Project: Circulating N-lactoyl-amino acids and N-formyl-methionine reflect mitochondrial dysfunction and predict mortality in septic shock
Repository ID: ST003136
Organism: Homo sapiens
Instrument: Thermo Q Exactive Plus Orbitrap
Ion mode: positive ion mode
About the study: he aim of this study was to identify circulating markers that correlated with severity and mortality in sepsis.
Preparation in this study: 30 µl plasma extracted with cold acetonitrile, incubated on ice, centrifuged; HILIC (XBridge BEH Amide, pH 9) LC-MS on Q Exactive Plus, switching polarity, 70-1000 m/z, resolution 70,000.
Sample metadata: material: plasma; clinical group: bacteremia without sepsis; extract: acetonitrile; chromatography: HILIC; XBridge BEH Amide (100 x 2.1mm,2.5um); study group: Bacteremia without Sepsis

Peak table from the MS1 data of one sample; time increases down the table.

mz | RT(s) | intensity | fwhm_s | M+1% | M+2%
393.209 | 123 | 1.8e5 | 17 | - | -
223.084 | 123 | 1.7e5 | 11 | - | -
89.060 | 123 | 1.5e5 | 13 | - | -
332.106 | 123 | 1.3e5 | 19 | - | -
437.235 | 123 | 1.2e5 | 16 | - | -
258.066 | 123 | 8.3e4 | 16 | - | -
388.275 | 123 | 5.2e4 | 12 | - | -
451.353 | 123 | 5.1e4 | 11 | - | -
243.182 | 124 | 9.2e5 | 13 | 12 | -
207.110 | 124 | 8.2e5 | 13 | 8 | -
125.107 | 124 | 7.7e5 | 13 | 8 | -
564.359 | 124 | 7.1e5 | 20 | 27 | -
143.118 | 124 | 4.1e5 | 14 | - | -
239.077 | 124 | 3.9e5 | 22 | - | -
876.800 | 124 | 3.5e5 | 45 | 55 | 24
171.113 | 124 | 2.0e5 | 16 | - | -
411.094 | 124 | 1.8e5 | 20 | 29 | -
901.804 | 124 | 1.7e5 | 33 | - | -
904.591 | 124 | 1.7e5 | 10 | 51 | -
98.060 | 124 | 1.2e5 | 17 | - | -
416.286 | 124 | 1.2e5 | 38 | - | -
303.170 | 124 | 1.1e5 | 12 | - | -
97.040 | 124 | 1.1e5 | 30 | - | -
199.108 | 124 | 9.4e4 | 13 | - | -
174.112 | 124 | 9.2e4 | 32 | - | -
298.097 | 124 | 8.6e4 | 17 | - | -
113.071 | 124 | 8.1e4 | 23 | - | -
129.052 | 124 | 7.7e4 | 10 | - | -
167.118 | 124 | 6.4e4 | 12 | - | -
459.280 | 124 | 6.3e4 | 16 | - | -
85.040 | 124 | 6.2e4 | 92 | - | -
199.180 | 124 | 6.0e4 | 72 | - | -
450.051 | 124 | 5.0e4 | 18 | - | -
241.073 | 124 | 5.0e4 | 7 | - | -
173.129 | 125 | 3.8e5 | 13 | - | -
230.085 | 125 | 2.8e5 | 13 | - | -
902.815 | 125 | 2.4e5 | 36 | 56 | -
608.385 | 125 | 2.1e5 | 20 | 34 | -
230.186 | 125 | 1.7e5 | 13 | - | -
410.326 | 125 | 1.4e5 | 23 | - | -
362.127 | 125 | 9.9e4 | 22 | - | -
250.093 | 125 | 9.8e4 | 13 | - | -
258.218 | 125 | 9.7e4 | 11 | - | -
313.155 | 125 | 8.9e4 | 23 | - | -
330.137 | 125 | 8.0e4 | 16 | - | -
652.411 | 125 | 6.8e4 | 19 | - | -
244.052 | 125 | 6.1e4 | 17 | - | -
79.021 | 125 | 5.5e4 | 8 | - | -
261.065 | 127 | 5.5e5 | 35 | - | -
244.191 | 127 | 2.1e5 | 23 | - | -
170.081 | 127 | 9.6e4 | 12 | - | -
526.293 | 127 | 6.5e4 | 24 | - | -
226.180 | 128 | 1.9e5 | 22 | - | -
300.090 | 128 | 1.3e5 | 24 | - | -
148.039 | 128 | 6.3e4 | 43 | - | -
880.591 | 128 | 6.1e4 | 10 | - | -
138.091 | 129 | 4.0e5 | 11 | 12 | -
225.061 | 129 | 3.1e5 | 14 | - | -
239.048 | 129 | 1.9e5 | 26 | - | -
355.263 | 129 | 1.3e5 | 29 | - | -
658.287 | 129 | 8.7e4 | 23 | - | -
124.897 | 129 | 5.9e4 | 16 | - | -
603.534 | 129 | 5.8e4 | 7 | - | -
569.350 | 129 | 5.6e4 | 30 | - | -
480.345 | 129 | 5.0e4 | 11 | - | -
499.320 | 129 | 4.9e4 | 25 | - | -
194.104 | 130 | 3.0e5 | 12 | - | -
384.079 | 130 | 2.6e5 | 20 | - | -
597.287 | 130 | 2.5e5 | 46 | - | -
484.221 | 130 | 2.4e5 | 29 | - | -
75.055 | 130 | 1.6e5 | 28 | - | -
454.272 | 130 | 1.0e5 | 34 | - | -
153.059 | 130 | 7.8e4 | 6 | - | -
226.082 | 130 | 7.5e4 | 13 | - | -
105.037 | 130 | 6.8e4 | 10 | - | -
256.264 | 130 | 5.6e4 | 65 | - | -
104.071 | 131 | 5.6e5 | 12 | - | -
130.086 | 131 | 4.0e5 | 16 | - | -
307.201 | 131 | 1.6e5 | 18 | - | -
546.355 | 131 | 1.6e5 | 28 | 42 | -
123.047 | 131 | 1.4e5 | 10 | - | -
220.060 | 131 | 1.4e5 | 18 | - | -
155.070 | 131 | 1.0e5 | 30 | - | -
115.123 | 131 | 9.4e4 | 11 | - | -
472.363 | 131 | 8.1e4 | 22 | - | -
542.322 | 131 | 7.8e4 | 23 | - | -
519.325 | 131 | 7.6e4 | 29 | - | -
109.101 | 131 | 7.3e4 | 31 | - | -
126.895 | 131 | 6.9e4 | 14 | - | -
149.063 | 131 | 5.4e4 | 11 | - | -
511.359 | 131 | 5.1e4 | 22 | - | -
427.089 | 131 | 5.0e4 | 13 | - | -
164.074 | 133 | 4.0e5 | 13 | - | -
167.074 | 133 | 3.5e5 | 11 | - | -
486.237 | 133 | 3.1e5 | 28 | 25 | -
150.055 | 133 | 1.2e5 | 16 | - | -
243.134 | 133 | 7.6e4 | 47 | - | -
245.100 | 133 | 5.3e4 | 10 | - | -
134.081 | 134 | 9.6e4 | 17 | - | -
154.063 | 134 | 9.6e4 | 14 | - | -
211.108 | 135 | 9.9e4 | 17 | - | -
523.359 | 136 | 7.2e5 | 29 | - | -
130.159 | 136 | 4.8e5 | 16 | 10 | -
510.356 | 136 | 1.7e5 | 24 | - | -
495.327 | 136 | 1.5e5 | 25 | - | -
506.359 | 136 | 1.5e5 | 20 | 30 | -
128.071 | 136 | 1.1e5 | 29 | - | -
493.363 | 136 | 1.0e5 | 25 | - | -
450.311 | 136 | 7.2e4 | 10 | - | -
242.048 | 136 | 5.4e4 | 22 | - | -
328.248 | 138 | 9.3e5 | 30 | 19 | -
173.078 | 138 | 4.0e5 | 12 | - | -
177.066 | 138 | 3.3e5 | 13 | - | -
518.321 | 138 | 2.1e5 | 26 | - | -
141.102 | 138 | 1.0e5 | 12 | - | -
513.336 | 138 | 7.4e4 | 32 | - | -
483.328 | 138 | 6.6e4 | 25 | - | -
508.340 | 138 | 6.1e4 | 20 | - | -
295.122 | 138 | 5.3e4 | 11 | - | -
154.050 | 139 | 5.6e5 | 11 | 7 | -
223.105 | 139 | 1.9e5 | 13 | - | -
177.112 | 139 | 1.5e5 | 14 | - | -
363.239 | 139 | 1.3e5 | 13 | - | -
176.071 | 139 | 7.4e4 | 16 | - | -
263.075 | 139 | 5.6e4 | 11 | - | -
136.039 | 140 | 1.0e6 | 12 | 9 | -
124.076 | 140 | 3.9e5 | 13 | - | -
259.177 | 140 | 3.8e5 | 12 | 13 | -
175.048 | 140 | 2.8e5 | 10 | - | -
224.067 | 140 | 2.1e5 | 13 | - | -
170.100 | 140 | 2.1e5 | 19 | - | -
123.092 | 140 | 1.9e5 | 13 | - | -
127.087 | 140 | 1.5e5 | 12 | - | -
104.992 | 140 | 1.1e5 | 40 | - | -
251.128 | 140 | 1.1e5 | 22 | - | -
371.138 | 140 | 9.1e4 | 18 | - | -
110.035 | 140 | 7.2e4 | 12 | - | -
108.044 | 140 | 6.7e4 | 11 | - | -
327.168 | 140 | 6.5e4 | 23 | - | -
242.077 | 140 | 6.3e4 | 12 | - | -
192.102 | 140 | 5.1e4 | 17 | - | -
294.206 | 141 | 3.4e5 | 14 | 21 | -
151.061 | 141 | 3.0e5 | 11 | - | -
218.150 | 141 | 1.2e5 | 11 | - | -
94.065 | 141 | 5.8e4 | 16 | - | -
120.081 | 141 | 5.4e4 | 25 | - | -
251.049 | 142 | 6.0e4 | 20 | - | -
502.292 | 144 | 1.3e5 | 28 | 31 | -
456.308 | 144 | 8.9e4 | 40 | - | -
446.289 | 144 | 8.5e4 | 26 | - | -
103.039 | 144 | 6.9e4 | 13 | - | -
323.273 | 144 | 6.7e4 | 35 | - | -
162.055 | 144 | 6.3e4 | 20 | - | -
384.274 | 144 | 5.5e4 | 35 | - | -
226.144 | 144 | 5.4e4 | 19 | - | -
456.189 | 144 | 5.3e4 | 17 | - | -
269.059 | 145 | 8.7e5 | 18 | 13 | 5
74.096 | 145 | 7.5e5 | 48 | - | -
360.101 | 145 | 7.4e5 | 28 | 17 | -
313.085 | 145 | 6.3e5 | 14 | 12 | -
305.186 | 145 | 6.2e5 | 16 | 17 | -
311.070 | 145 | 6.0e5 | 17 | 12 | -
494.324 | 145 | 5.6e5 | 24 | - | -
180.102 | 145 | 5.1e5 | 18 | 12 | -
438.298 | 145 | 4.9e5 | 32 | 36 | -
270.043 | 145 | 3.9e5 | 14 | 11 | -
107.049 | 145 | 3.3e5 | 13 | - | -
142.086 | 145 | 3.2e5 | 10 | - | -
238.107 | 145 | 2.8e5 | 20 | 17 | -
338.232 | 145 | 2.7e5 | 24 | 21 | -
478.293 | 145 | 2.7e5 | 25 | 30 | -
149.023 | 145 | 2.5e5 | 97 | - | -
482.324 | 145 | 2.4e5 | 25 | - | -
182.079 | 145 | 2.4e5 | 8 | - | -
480.309 | 145 | 2.3e5 | 23 | 33 | -
468.308 | 145 | 2.0e5 | 24 | 25 | -
328.186 | 145 | 2.0e5 | 16 | - | -
194.081 | 145 | 1.9e5 | 14 | - | -
333.051 | 145 | 1.8e5 | 14 | - | -
454.292 | 145 | 1.5e5 | 26 | 22 | -
251.077 | 145 | 1.5e5 | 8 | - | -
558.247 | 145 | 1.4e5 | 20 | 29 | -
137.046 | 145 | 1.3e5 | 10 | - | -
335.067 | 145 | 1.2e5 | 14 | - | -
947.602 | 145 | 1.1e5 | 16 | 74 | -
434.346 | 145 | 1.0e5 | 29 | - | -
482.361 | 145 | 9.0e4 | 22 | - | -
386.290 | 145 | 8.9e4 | 38 | - | -
323.106 | 145 | 8.9e4 | 14 | - | -
484.363 | 145 | 8.7e4 | 30 | - | -
148.097 | 145 | 8.4e4 | 11 | - | -
597.263 | 145 | 7.4e4 | 30 | - | -
598.290 | 145 | 7.3e4 | 32 | - | -
419.326 | 145 | 7.3e4 | 37 | - | -
101.071 | 145 | 7.2e4 | 91 | - | -
279.171 | 145 | 6.9e4 | 16 | - | -
277.118 | 145 | 6.9e4 | 25 | - | -
493.167 | 145 | 6.2e4 | 26 | - | -
253.143 | 145 | 6.2e4 | 10 | - | -
486.197 | 145 | 6.1e4 | 26 | - | -
